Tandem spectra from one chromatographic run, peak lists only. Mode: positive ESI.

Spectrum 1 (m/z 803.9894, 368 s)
#Mass	int (%)
86.0968	2
124.9983	2
146.9810	2
184.0729	90
185.0753	11
599.4963	2
603.5329	2
621.4862	56
718.5947	2
745.4805	63
782.5721	100
783.5767	91
784.5789	35
801.0403	2
801.9824	2

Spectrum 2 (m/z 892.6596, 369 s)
#Mass	int (%)
86.0973	2
184.0718	4
185.0728	2
198.0887	2
524.3397	1
577.4991	1
577.5381	1
605.5620	1
622.2640	1
630.5595	3
631.5696	1
632.5439	4
632.5750	1
632.5990	1
773.4357	1
782.5675	3
782.5917	4
806.5829	4
807.5817	10
808.5868	1
809.5555	5
809.6013	7
820.5944	4
821.5682	3
833.5458	1
833.5919	2
833.6257	3
834.5994	45
875.5013	2
892.6617	100

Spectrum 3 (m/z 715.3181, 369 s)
#Mass	int (%)
184.0716	19
184.0894	4
573.5010	11
574.4907	100

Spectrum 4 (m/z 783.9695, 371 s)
#Mass	int (%)
86.0973	4
125.0000	9
166.0627	2
184.0728	100
184.9616	2
185.0754	38
186.0769	2
496.3423	3
497.3439	3
527.3339	2
781.0786	11

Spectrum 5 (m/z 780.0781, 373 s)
#Mass	int (%)
146.9809	3
184.0726	51
185.0744	5
575.5055	8
597.4882	34
721.4780	42
758.5724	65
759.5703	100
760.5790	46

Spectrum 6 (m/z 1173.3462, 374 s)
#Mass	int (%)
184.0722	25
502.3273	2
623.4957	9
745.4564	2
746.4673	4
758.5651	62
758.6105	5
759.5419	6
759.5724	32
760.5692	10
771.4944	1
780.5547	83
780.6100	13
781.5449	27
781.5845	10
782.5439	24
782.5753	96
783.5507	17
783.5816	24
783.6241	15
784.5696	9
784.6006	5
801.9926	3
804.5206	7
804.5604	45
805.5402	19
805.5726	50
806.5137	2
806.5704	23
808.5685	23
808.5857	3
808.6030	2
830.5485	7
830.5724	31
830.6009	4
1173.3462	100

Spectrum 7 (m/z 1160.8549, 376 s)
#Mass	int (%)
184.0735	11
478.3393	1
502.3271	2
575.5291	1
597.4732	2
597.4999	1
598.4650	2
621.5014	1
721.4788	9
722.4794	3
722.5114	4
723.4914	2
745.4919	4
746.4648	1
746.4862	1
758.5733	62
759.5731	34
760.5783	1
772.5850	2
778.0796	1
780.5565	100
781.5613	67
782.5681	42
783.5844	17
783.6169	1
804.5511	46
805.5530	26
806.5660	3
1160.8444	90

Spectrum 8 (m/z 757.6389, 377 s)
#Mass	int (%)
125.0002	3
184.0728	100
185.0756	4
186.0822	1
496.3381	2
575.5072	1
756.1311	1

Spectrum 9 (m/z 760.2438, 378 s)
#Mass	int (%)
86.0969	2
124.9995	5
184.0726	100
185.0755	44
186.0773	18
758.1506	7

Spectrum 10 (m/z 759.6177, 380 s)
#Mass	int (%)
86.0970	3
124.9996	7
184.0726	100
185.0751	45
496.3371	3
497.3434	4
576.5087	2
757.1541	14

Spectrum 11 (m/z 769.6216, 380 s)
#Mass	int (%)
327.2914	1
579.5365	13
580.5396	100
752.5566	9

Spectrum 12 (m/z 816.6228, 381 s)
#Mass	int (%)
184.0737	16
758.5724	100

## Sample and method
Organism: Homo sapiens
Neuropathy: Neuropathy
Material: plasma
Clinical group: Pre-diabetic
Method: reversed-phase LC-MS QTOF positive mode
Project: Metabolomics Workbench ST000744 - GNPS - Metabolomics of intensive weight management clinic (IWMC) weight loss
